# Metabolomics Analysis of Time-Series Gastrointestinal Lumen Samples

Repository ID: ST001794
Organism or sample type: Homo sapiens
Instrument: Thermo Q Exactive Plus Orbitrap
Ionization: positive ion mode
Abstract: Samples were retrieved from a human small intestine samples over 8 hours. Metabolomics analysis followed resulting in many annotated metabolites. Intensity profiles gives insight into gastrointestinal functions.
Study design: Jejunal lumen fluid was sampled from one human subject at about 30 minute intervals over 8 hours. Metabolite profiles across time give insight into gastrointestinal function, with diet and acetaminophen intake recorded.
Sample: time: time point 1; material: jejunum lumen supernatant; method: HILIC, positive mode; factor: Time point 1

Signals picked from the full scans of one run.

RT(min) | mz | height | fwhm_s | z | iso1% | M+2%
7.55 | 138.5030 | 2.5e5 | 3 | - | - | -
7.55 | 112.1032 | 2.0e5 | 3 | - | - | -
7.58 | 115.1232 | 1.7e6 | 5 | - | - | -
7.58 | 117.1389 | 5.6e5 | 9 | - | - | -
7.59 | 118.0654 | 2.0e6 | 4 | - | - | -
7.59 | 92.0371 | 1.5e5 | 8 | - | - | -
7.62 | 352.1852 | 7.2e5 | 2 | 1 | 15 | -
7.62 | 248.0747 | 2.4e5 | 4 | - | - | -
7.62 | 102.1279 | 1.2e6 | 2 | - | - | -
7.63 | 74.0984 | 7.5e5 | 3 | - | - | -
7.64 | 277.0902 | 2.0e6 | 3 | 1 | 10 | -
7.64 | 70.0653 | 9.8e5 | 1 | - | - | -
7.64 | 214.1450 | 3.7e5 | 8 | - | - | -
7.65 | 194.1181 | 2.0e6 | 18 | - | - | -
7.65 | 88.1123 | 7.8e5 | 10 | - | - | -
7.65 | 203.0420 | 1.7e5 | 7 | - | - | -
7.65 | 117.1389 | 5.5e5 | 4 | - | - | -
7.66 | 458.0104 | 1.6e5 | 7 | - | - | -
7.67 | 140.0685 | 5.5e5 | 7 | - | - | -
7.67 | 686.3474 | 3.7e5 | 2 | 1 | 34 | -
7.67 | 642.3835 | 1.8e5 | 3 | 1 | 20 | -
7.67 | 414.0463 | 1.4e5 | 7 | - | - | -
7.69 | 70.0653 | 1.7e6 | 3 | - | - | -
7.69 | 219.0271 | 5.6e5 | 10 | - | - | -
7.69 | 74.1086 | 3.5e5 | 3 | - | - | -
7.70 | 383.1170 | 3.5e5 | 7 | - | - | -
7.70 | 246.0590 | 3.5e5 | 11 | - | - | -
7.71 | 117.1389 | 6.9e5 | 3 | 1 | 11 | -
7.72 | 118.0656 | 1.4e6 | 2 | - | - | -
7.73 | 115.1233 | 1.9e6 | 9 | - | - | -
7.73 | 140.0685 | 6.7e5 | 11 | - | - | -
7.73 | 141.0661 | 4.0e5 | 3 | - | - | -
7.73 | 180.0871 | 2.7e5 | 9 | - | - | -
7.73 | 69.0450 | 1.9e5 | 20 | - | - | -
7.73 | 473.1277 | 1.5e5 | 5 | - | - | -
7.73 | 369.9578 | 1.5e5 | 7 | - | - | -
7.73 | 88.0760 | 1.9e6 | 3 | - | - | -
7.73 | 116.1073 | 1.4e6 | 19 | - | - | -
7.73 | 214.1512 | 2.1e5 | 3 | - | - | -
7.74 | 70.0653 | 2.0e6 | 4 | - | - | -
7.74 | 102.1280 | 1.4e6 | 8 | - | - | -
7.74 | 75.0936 | 2.2e5 | 22 | - | - | -
7.77 | 88.1123 | 8.1e5 | 43 | - | - | -
7.77 | 261.0491 | 1.6e5 | 4 | - | - | -
7.79 | 102.1280 | 1.4e6 | 4 | - | - | -
7.79 | 77.1092 | 9.6e5 | 2 | - | - | -
7.79 | 114.0916 | 8.6e5 | 8 | 1 | 4 | -
7.79 | 233.0898 | 1.8e5 | 4 | - | - | -
7.79 | 214.1449 | 3.4e5 | 6 | - | - | -
7.79 | 180.0496 | 2.7e5 | 10 | - | - | -
7.79 | 198.1773 | 1.4e5 | 2 | - | - | -
7.80 | 156.1499 | 4.8e5 | 32 | - | - | -
7.80 | 500.3566 | 3.9e5 | 4 | 1 | 28 | -
7.80 | 189.1256 | 3.5e5 | 11 | - | - | -
7.80 | 316.1874 | 2.6e5 | 7 | - | - | -
7.80 | 522.3386 | 2.2e5 | 4 | 1 | 30 | -
7.81 | 266.1606 | 1.4e6 | 7 | 1 | 12 | -
7.81 | 114.0916 | 8.3e5 | 2 | 1 | 4 | -
7.81 | 475.1435 | 8.2e5 | 11 | 1 | 22 | -
7.81 | 363.0696 | 5.3e5 | 6 | 1 | 18 | -
7.81 | 165.1225 | 4.1e5 | 4 | - | - | -
7.81 | 544.3207 | 1.4e5 | 5 | - | - | -
7.82 | 70.0653 | 2.1e6 | 4 | - | - | -
7.82 | 182.0818 | 1.7e5 | 4 | - | - | -
7.83 | 122.1085 | 2.1e6 | 7 | - | - | -
7.83 | 116.1073 | 1.4e6 | 7 | - | - | -
7.83 | 146.1179 | 8.4e5 | 6 | 1 | 7 | -
7.83 | 167.0788 | 3.7e5 | 8 | - | - | -
7.83 | 76.1030 | 2.0e5 | 8 | - | - | -
7.84 | 77.1092 | 1.6e6 | 7 | - | - | -
7.84 | 116.0709 | 1.3e6 | 7 | - | - | -
7.84 | 101.0600 | 8.5e5 | 7 | - | - | -
7.84 | 125.1305 | 2.9e5 | 9 | - | - | -
7.84 | 104.0708 | 2.4e5 | 6 | - | - | -
7.84 | 218.1521 | 1.4e5 | 3 | - | - | -
7.85 | 166.1287 | 2.5e5 | 7 | - | - | -
7.85 | 121.1022 | 2.2e5 | 7 | - | - | -
7.85 | 164.1255 | 1.8e5 | 6 | - | - | -
7.86 | 90.9768 | 1.4e6 | 12 | - | - | -
7.86 | 170.1007 | 1.2e6 | 11 | - | - | -
7.86 | 362.9272 | 8.6e5 | 10 | - | - | -
7.86 | 634.8774 | 2.2e5 | 7 | - | - | -
7.86 | 390.1016 | 2.1e5 | 8 | - | - | -
7.86 | 173.0789 | 2.0e5 | 8 | - | - | -
7.86 | 79.1249 | 1.5e5 | 7 | - | - | -
7.86 | 209.0539 | 1.4e5 | 2 | - | - | -
7.86 | 115.1233 | 1.9e6 | 9 | - | - | -
7.86 | 102.1280 | 1.7e6 | 6 | 1 | 8 | -
7.86 | 430.9147 | 8.8e5 | 10 | - | - | -
7.86 | 294.9397 | 5.8e5 | 11 | - | - | -
7.86 | 64.0161 | 4.6e5 | 10 | - | - | -
7.86 | 74.1081 | 3.9e5 | 7 | - | - | -
7.86 | 566.8899 | 3.6e5 | 7 | - | - | -
7.86 | 118.1228 | 2.5e5 | 27 | - | - | -
7.86 | 238.0884 | 2.3e5 | 9 | - | - | -
7.86 | 215.0644 | 2.2e5 | 6 | - | - | -
7.86 | 702.8646 | 1.9e5 | 7 | - | - | -
7.87 | 158.9645 | 6.3e5 | 12 | - | - | -
7.87 | 127.1401 | 6.1e5 | 8 | - | - | -
7.87 | 214.1446 | 4.2e5 | 9 | - | - | -
7.87 | 165.1700 | 3.5e5 | 6 | - | - | -
7.87 | 374.0635 | 2.3e5 | 9 | - | - | -
7.88 | 498.9022 | 4.9e5 | 8 | - | - | -
7.88 | 169.1704 | 4.4e5 | 58 | 1 | 10 | -
7.88 | 214.0711 | 2.8e5 | 29 | - | - | -
7.89 | 342.1403 | 5.6e5 | 7 | - | - | -
7.89 | 383.1169 | 3.0e5 | 6 | - | - | -
7.89 | 510.0384 | 1.7e5 | 11 | - | - | -
7.89 | 578.0256 | 1.5e5 | 5 | - | - | -
7.89 | 86.7721 | 1.4e5 | 9 | - | - | -
7.90 | 144.1023 | 1.8e5 | 4 | - | - | -
7.90 | 116.1072 | 1.6e6 | 3 | - | - | -
7.90 | 225.0352 | 5.8e5 | 9 | - | - | -
7.90 | 214.0344 | 5.4e5 | 5 | - | - | -
7.91 | 365.1062 | 2.7e5 | 7 | - | - | -
7.91 | 104.9926 | 1.6e5 | 8 | - | - | -
7.91 | 226.2172 | 1.6e5 | 9 | - | - | -
7.92 | 304.1876 | 3.6e5 | 3 | - | - | -
7.92 | 271.0408 | 2.6e5 | 9 | - | - | -
7.93 | 306.0759 | 5.1e5 | 11 | - | - | -
7.93 | 442.0511 | 2.3e5 | 8 | - | - | -
7.94 | 115.1233 | 2.1e6 | 5 | - | - | -
7.94 | 102.1280 | 1.7e6 | 5 | - | - | -
7.94 | 290.1719 | 2.4e5 | 3 | - | - | -
7.94 | 142.0043 | 1.8e5 | 9 | - | - | -
7.94 | 114.0916 | 1.1e6 | 8 | - | - | -
7.94 | 480.2916 | 3.4e5 | 2 | - | - | -
7.94 | 300.1085 | 2.1e5 | 5 | - | - | -
7.95 | 118.0656 | 2.0e6 | 2 | - | - | -
7.95 | 72.0810 | 1.4e6 | 11 | - | - | -
7.95 | 100.1123 | 9.5e5 | 19 | - | - | -
7.95 | 458.3097 | 8.6e5 | 2 | 1 | 18 | -
7.95 | 83.0605 | 7.0e5 | 32 | - | - | -
7.95 | 502.2737 | 2.1e5 | 1 | - | - | -
7.95 | 71.0687 | 1.5e5 | 5 | - | - | -
7.95 | 387.2248 | 1.4e5 | 3 | - | - | -
7.95 | 116.1437 | 1.3e5 | 2 | - | - | -
7.96 | 214.1474 | 6.2e5 | 8 | 1 | 10 | -
7.97 | 102.1280 | 1.8e6 | 6 | - | - | -
7.97 | 74.0943 | 5.7e5 | 2 | - | - | -
7.97 | 216.9233 | 1.8e5 | 6 | - | - | -
7.97 | 116.1266 | 1.7e5 | 17 | - | - | -
7.97 | 74.0847 | 4.9e5 | 8 | - | - | -
7.97 | 310.1770 | 3.2e5 | 6 | - | - | -
7.97 | 92.0371 | 1.4e5 | 3 | - | - | -
7.98 | 145.1703 | 1.3e6 | 20 | - | - | -
7.98 | 117.1389 | 1.0e6 | 27 | - | - | -
7.98 | 217.0687 | 8.1e5 | 4 | 1 | 10 | -
7.99 | 182.1657 | 2.1e6 | 20 | 1 | 11 | -
7.99 | 140.1267 | 5.6e5 | 36 | - | - | -
7.99 | 324.1563 | 4.3e5 | 2 | - | - | -
7.99 | 212.2127 | 2.4e5 | 16 | - | - | -
7.99 | 346.1981 | 1.4e5 | 3 | - | - | -
8.00 | 184.1814 | 1.7e6 | 40 | - | - | -
8.00 | 72.0810 | 1.6e6 | 2 | - | - | -
8.00 | 100.1123 | 9.4e5 | 2 | - | - | -
8.00 | 134.1179 | 8.4e5 | 36 | - | - | -
8.00 | 143.1546 | 6.2e5 | 74 | 1 | 7 | -
8.00 | 96.0810 | 5.2e5 | 54 | - | - | -
8.00 | 168.1581 | 1.4e5 | 8 | - | - | -
8.01 | 114.0916 | 1.3e6 | 4 | - | - | -
8.01 | 332.1824 | 5.0e5 | 3 | - | - | -
8.01 | 213.1243 | 3.1e5 | 8 | - | - | -
8.01 | 644.3631 | 1.6e5 | 2 | - | - | -
8.01 | 210.1972 | 1.5e6 | 20 | - | - | -
8.01 | 198.1773 | 1.9e5 | 7 | - | - | -
8.01 | 368.2304 | 1.5e5 | 5 | - | - | -
8.02 | 141.1390 | 1.7e6 | 41 | 1 | 10 | -
8.02 | 145.1703 | 1.4e6 | 8 | 1 | 10 | -
8.02 | 167.1547 | 1.0e6 | 49 | - | - | -
8.02 | 97.0763 | 2.6e5 | 18 | - | - | -
8.02 | 162.9074 | 1.7e5 | 7 | - | - | -
8.02 | 417.2350 | 1.3e5 | 2 | - | - | -
8.03 | 331.1984 | 6.0e5 | 2 | - | - | -
8.03 | 287.0971 | 5.1e5 | 3 | - | - | -
8.03 | 186.1971 | 1.5e5 | 10 | - | - | -
8.04 | 101.0793 | 4.5e5 | 68 | - | - | -
8.04 | 122.0814 | 3.1e5 | 4 | - | - | -
8.04 | 415.2196 | 1.6e5 | 2 | - | - | -
8.04 | 211.2003 | 2.1e5 | 14 | - | - | -
8.04 | 378.1706 | 1.5e5 | 3 | - | - | -
8.05 | 114.0916 | 1.4e6 | 2 | - | - | -
8.05 | 98.0967 | 5.1e5 | 38 | - | - | -
8.05 | 252.1451 | 1.9e5 | 2 | - | - | -
8.06 | 102.1280 | 1.7e6 | 8 | - | - | -
8.06 | 214.0334 | 5.8e5 | 6 | - | - | -
8.06 | 144.1387 | 3.0e5 | 39 | - | - | -
8.06 | 380.1825 | 2.7e5 | 2 | - | - | -
8.06 | 260.1519 | 2.3e5 | 71 | - | - | -
8.06 | 117.1106 | 1.6e5 | 18 | - | - | -
8.06 | 80.9480 | 1.4e5 | 8 | - | - | -
8.07 | 304.1875 | 8.2e5 | 3 | 1 | 17 | -
8.07 | 157.1340 | 2.7e5 | 27 | - | - | -
8.07 | 185.1846 | 2.1e5 | 18 | - | - | -
8.07 | 184.9862 | 2.0e5 | 14 | - | - | -
8.07 | 690.3467 | 1.6e5 | 2 | - | - | -
8.07 | 326.1693 | 1.4e5 | 3 | - | - | -
8.08 | 185.1654 | 3.9e5 | 32 | 1 | 11 | -
8.08 | 556.2413 | 2.8e5 | 2 | - | - | -
8.08 | 159.1496 | 1.9e5 | 17 | - | - | -
8.09 | 467.1606 | 2.0e6 | 2 | 1 | 17 | -
8.09 | 261.0490 | 7.9e5 | 3 | - | - | -
8.09 | 347.0957 | 6.6e5 | 4 | 1 | 7 | -
8.09 | 61.2674 | 3.8e5 | 3 | - | - | -
8.09 | 61.2684 | 2.7e5 | 3 | - | - | -
8.09 | 61.0400 | 2.6e5 | 3 | - | - | -
8.09 | 246.0721 | 2.4e5 | 3 | - | - | -
8.09 | 267.1305 | 2.3e5 | 2 | - | - | -
8.09 | 407.2298 | 2.2e5 | 5 | - | - | -
8.09 | 105.0450 | 2.0e5 | 29 | - | - | -
8.09 | 78.0421 | 1.6e5 | 6 | - | - | -
8.09 | 569.1816 | 1.6e5 | 2 | - | - | -
8.09 | 243.2438 | 1.6e5 | 12 | - | - | -
8.09 | 205.0826 | 1.6e5 | 2 | - | - | -
8.10 | 388.1826 | 2.9e5 | 7 | - | - | -
8.10 | 196.1554 | 1.5e5 | 15 | - | - | -
8.11 | 651.3834 | 1.6e5 | 2 | - | - | -
8.12 | 573.2526 | 1.3e5 | 2 | - | - | -
8.12 | 92.0371 | 1.8e5 | 3 | - | - | -
8.12 | 396.1776 | 1.6e5 | 2 | - | - | -
8.12 | 602.3157 | 1.4e5 | 2 | - | - | -
8.14 | 265.1156 | 1.8e5 | 2 | - | - | -
8.15 | 287.0971 | 9.8e5 | 3 | 1 | 10 | -
8.15 | 279.1381 | 3.3e5 | 3 | - | - | -
8.15 | 214.1515 | 2.4e5 | 3 | - | - | -
8.15 | 290.1720 | 1.5e5 | 3 | - | - | -
8.16 | 102.1281 | 1.5e6 | 3 | - | - | -
8.16 | 390.1782 | 1.5e5 | 2 | - | - | -
8.16 | 214.0305 | 4.9e5 | 6 | - | - | -
8.16 | 74.0845 | 3.5e5 | 6 | - | - | -
8.17 | 198.1773 | 1.7e5 | 7 | 1 | 21 | -
8.19 | 291.1669 | 3.9e5 | 2 | - | - | -
8.19 | 179.0599 | 3.4e5 | 2 | - | - | -
8.19 | 352.1513 | 2.6e5 | 3 | - | - | -
8.19 | 269.1848 | 2.1e6 | 2 | 1 | 7 | -
8.19 | 139.0673 | 1.3e6 | 3 | - | - | -
8.19 | 122.0967 | 8.1e5 | 24 | - | - | -
8.19 | 154.0591 | 7.6e5 | 3 | - | - | -
8.19 | 138.0442 | 6.0e5 | 2 | - | - | -
8.19 | 499.1952 | 5.0e5 | 3 | - | - | -
8.19 | 173.0521 | 4.3e5 | 2 | - | - | -
8.19 | 136.0485 | 3.0e5 | 2 | - | - | -
8.19 | 414.2286 | 2.7e5 | 3 | - | - | -
8.19 | 117.0853 | 1.4e5 | 2 | - | - | -
8.20 | 401.2881 | 9.0e5 | 3 | 1 | 18 | -
8.20 | 136.0931 | 6.3e5 | 2 | - | - | -
8.20 | 214.1443 | 4.3e5 | 7 | - | - | -
8.20 | 134.0897 | 2.0e5 | 2 | - | - | -
8.21 | 379.1637 | 7.2e5 | 2 | - | - | -
8.21 | 335.0956 | 4.4e5 | 7 | - | - | -
8.21 | 90.0552 | 3.7e5 | 3 | - | - | -
8.21 | 379.1223 | 3.1e5 | 2 | - | - | -
8.21 | 381.1377 | 2.4e5 | 3 | - | - | -
8.21 | 381.0802 | 2.4e5 | 5 | - | - | -
8.21 | 351.1274 | 2.3e5 | 2 | - | - | -
8.21 | 435.1910 | 2.0e5 | 2 | - | - | -
8.21 | 217.1301 | 1.7e5 | 2 | - | - | -
8.21 | 376.1452 | 1.6e5 | 1 | - | - | -
8.21 | 80.0497 | 1.4e5 | 4 | - | - | -
8.22 | 117.1389 | 7.7e5 | 12 | - | - | -
8.22 | 302.1221 | 3.4e5 | 9 | - | - | -
8.22 | 424.1825 | 3.3e5 | 3 | - | - | -
8.22 | 436.1971 | 1.9e5 | 2 | - | - | -
8.22 | 200.1925 | 1.6e5 | 23 | - | - | -
8.23 | 467.1609 | 1.8e6 | 2 | 1 | 16 | -
8.23 | 261.0491 | 1.3e6 | 2 | 1 | 4 | -
8.23 | 138.0442 | 7.0e5 | 2 | - | - | -
8.23 | 61.2674 | 4.6e5 | 2 | - | - | -
8.23 | 61.2684 | 2.9e5 | 2 | - | - | -
8.23 | 316.1663 | 2.7e5 | 2 | - | - | -
8.23 | 61.0400 | 2.5e5 | 3 | - | - | -
8.23 | 587.1918 | 2.2e5 | 2 | - | - | -
8.23 | 315.1599 | 1.9e5 | 2 | - | - | -
8.23 | 262.1292 | 1.9e5 | 3 | - | - | -
8.23 | 439.1432 | 1.9e5 | 3 | - | - | -
8.23 | 268.1511 | 1.4e6 | 2 | 1 | 14 | -
8.23 | 83.0606 | 7.8e5 | 17 | - | - | -
8.23 | 137.0381 | 5.8e5 | 6 | - | - | -
8.23 | 246.0721 | 2.2e5 | 2 | - | - | -
8.24 | 72.0810 | 1.5e6 | 5 | - | - | -
8.24 | 214.1486 | 6.1e5 | 12 | 1 | 7 | -
8.24 | 337.1114 | 4.1e5 | 4 | - | - | -
8.25 | 214.0308 | 5.0e5 | 2 | - | - | -
8.26 | 214.1162 | 1.4e5 | 6 | - | - | -
8.26 | 479.1381 | 1.4e5 | 3 | - | - | -
8.27 | 102.1280 | 1.4e6 | 11 | - | - | -
8.27 | 134.1179 | 7.0e5 | 52 | - | - | -
8.27 | 600.2638 | 2.7e5 | 2 | - | - | -
8.27 | 74.0848 | 3.3e5 | 5 | - | - | -
8.27 | 348.1775 | 3.1e5 | 3 | - | - | -
8.28 | 101.0793 | 4.6e5 | 50 | - | - | -
8.29 | 266.1606 | 1.3e6 | 5 | 1 | 13 | -
8.30 | 214.0644 | 1.4e5 | 8 | - | - | -
8.31 | 263.0746 | 1.7e5 | 2 | - | - | -
8.32 | 74.0943 | 4.3e5 | 15 | - | - | -
8.32 | 90.9768 | 2.7e5 | 7 | - | - | -
8.33 | 226.9517 | 1.7e5 | 6 | - | - | -
8.33 | 129.1025 | 3.3e5 | 6 | - | - | -
8.34 | 80.9480 | 1.4e5 | 4 | - | - | -
8.35 | 129.0662 | 4.0e5 | 3 | - | - | -
8.35 | 74.0990 | 2.7e5 | 5 | - | - | -
8.35 | 316.6928 | 1.7e5 | 3 | - | - | -
8.35 | 318.1668 | 1.5e5 | 2 | - | - | -
8.36 | 214.0297 | 4.4e5 | 2 | - | - | -
8.36 | 444.2465 | 1.9e5 | 2 | - | - | -
8.37 | 125.0972 | 8.5e5 | 1 | - | - | -
8.37 | 348.1775 | 3.0e5 | 4 | - | - | -
8.37 | 97.0763 | 1.4e5 | 12 | - | - | -
8.38 | 114.0916 | 8.9e5 | 19 | - | - | -
8.38 | 74.1083 | 2.5e5 | 10 | - | - | -
8.38 | 373.2820 | 2.5e5 | 3 | - | - | -
8.39 | 169.0612 | 9.9e5 | 4 | - | - | -
8.39 | 144.9825 | 8.7e5 | 31 | - | - | -
8.39 | 107.0866 | 4.0e5 | 4 | - | - | -
8.39 | 112.0872 | 3.6e5 | 4 | - | - | -
8.39 | 315.1331 | 1.8e5 | 2 | - | - | -
8.40 | 79.0916 | 4.5e5 | 3 | - | - | -
8.40 | 439.1434 | 4.2e5 | 4 | 1 | 21 | -
8.40 | 458.3096 | 4.2e5 | 3 | 1 | 22 | -
8.40 | 488.3204 | 2.7e5 | 3 | - | - | -
8.40 | 124.0910 | 1.7e5 | 3 | - | - | -
8.42 | 74.0851 | 2.8e5 | 7 | - | - | -
8.42 | 615.3476 | 2.2e5 | 3 | - | - | -
8.43 | 102.1280 | 1.4e6 | 3 | - | - | -
8.44 | 95.0494 | 5.5e5 | 41 | - | - | -
8.44 | 465.2387 | 3.6e5 | 3 | 1 | 23 | -
8.44 | 487.2211 | 1.7e5 | 1 | - | - | -
8.44 | 708.4048 | 1.3e5 | 3 | - | - | -
8.45 | 74.1084 | 2.6e5 | 9 | - | - | -
8.45 | 122.0967 | 7.9e5 | 8 | - | - | -
8.45 | 100.1123 | 5.4e5 | 6 | - | - | -
8.45 | 214.1125 | 1.6e5 | 4 | - | - | -
8.45 | 282.1555 | 1.6e5 | 5 | - | - | -
8.45 | 89.0599 | 1.4e5 | 4 | - | - | -
8.45 | 214.0640 | 1.4e5 | 3 | - | - | -
8.46 | 165.0875 | 1.8e5 | 2 | - | - | -
8.46 | 407.1280 | 1.5e5 | 2 | - | - | -
8.46 | 226.9519 | 1.5e5 | 5 | - | - | -
8.46 | 78.0422 | 1.4e5 | 8 | - | - | -
8.47 | 214.1447 | 5.0e5 | 3 | - | - | -
8.47 | 214.0297 | 4.6e5 | 3 | - | - | -
8.47 | 213.2284 | 1.4e5 | 8 | - | - | -
8.48 | 116.1073 | 1.5e6 | 11 | - | - | -
8.48 | 102.1280 | 1.4e6 | 3 | - | - | -
8.48 | 122.0967 | 7.8e5 | 8 | - | - | -
8.48 | 374.2043 | 2.3e5 | 2 | - | - | -
8.48 | 585.3198 | 1.5e5 | 2 | - | - | -
8.49 | 509.1489 | 1.5e6 | 3 | 1 | 19 | 6
8.49 | 367.1220 | 1.1e6 | 3 | 1 | 14 | -
8.49 | 304.1510 | 7.3e5 | 2 | - | - | -
8.49 | 390.1979 | 2.1e5 | 3 | - | - | -
8.49 | 326.1332 | 2.0e5 | 3 | - | - | -
8.49 | 183.0867 | 1.7e5 | 3 | - | - | -
8.51 | 202.0692 | 7.5e5 | 3 | - | - | -
8.51 | 120.0035 | 2.2e5 | 2 | - | - | -
8.51 | 76.0395 | 1.8e5 | 3 | - | - | -
8.51 | 302.1222 | 1.6e5 | 2 | - | - | -
8.52 | 280.1398 | 1.1e6 | 4 | 1 | 13 | -
8.52 | 115.1233 | 1.0e6 | 11 | - | - | -
8.52 | 337.1116 | 3.7e5 | 4 | - | - | -
8.52 | 439.1432 | 5.5e5 | 6 | 1 | 17 | -
8.52 | 433.0937 | 1.9e5 | 2 | - | - | -
8.52 | 74.0855 | 1.5e5 | 2 | - | - | -
8.53 | 72.0811 | 1.4e6 | 3 | - | - | -
8.53 | 83.0605 | 8.0e5 | 6 | - | - | -
8.53 | 85.0285 | 7.2e5 | 1 | - | - | -
8.54 | 102.1280 | 1.4e6 | 4 | - | - | -
8.54 | 418.1563 | 2.1e5 | 2 | - | - | -
8.54 | 524.2362 | 1.5e5 | 2 | - | - | -
8.55 | 180.0871 | 1.1e6 | 3 | 1 | 5 | -
8.55 | 91.2746 | 3.9e5 | 5 | - | - | -
8.55 | 307.1031 | 3.8e5 | 3 | - | - | -
8.55 | 109.0287 | 2.9e5 | 3 | - | - | -
8.55 | 340.1987 | 1.5e5 | 3 | - | - | -
8.55 | 162.0765 | 1.5e5 | 2 | - | - | -
8.55 | 703.4122 | 1.4e5 | 2 | - | - | -
8.55 | 214.1125 | 1.4e5 | 6 | - | - | -
8.56 | 97.0287 | 1.8e6 | 3 | 1 | 7 | -
8.56 | 343.1244 | 1.2e6 | 3 | 1 | 9 | -
8.56 | 163.0605 | 1.1e6 | 3 | - | - | -
8.56 | 289.0926 | 9.4e5 | 3 | 1 | 13 | -
8.56 | 198.0978 | 7.3e5 | 3 | - | - | -
8.56 | 681.4311 | 6.4e5 | 3 | 1 | 29 | -
8.56 | 69.0337 | 5.0e5 | 3 | - | - | -
8.56 | 259.0821 | 4.6e5 | 3 | - | - | -
8.56 | 99.0443 | 2.9e5 | 3 | - | - | -
8.56 | 90.0358 | 2.8e5 | 3 | - | - | -
8.56 | 342.1403 | 2.3e5 | 3 | - | - | -
8.56 | 90.0375 | 1.8e5 | 3 | - | - | -
8.56 | 460.2684 | 1.6e5 | 3 | - | - | -
8.56 | 503.2473 | 1.4e5 | 2 | - | - | -
8.56 | 512.2774 | 1.4e5 | 2 | - | - | -
8.56 | 224.1136 | 2.0e5 | 3 | - | - | -
8.57 | 381.0803 | 9.5e5 | 6 | 1 | 16 | -
8.57 | 91.2764 | 2.3e5 | 5 | - | - | -
8.58 | 707.2233 | 8.8e5 | 5 | 1 | 29 | 12
8.58 | 649.2954 | 1.7e5 | 3 | - | - | -
8.59 | 387.2724 | 2.0e6 | 3 | 1 | 17 | -
8.59 | 100.1123 | 5.9e5 | 79 | - | - | -
8.59 | 419.2148 | 2.0e5 | 3 | - | - | -
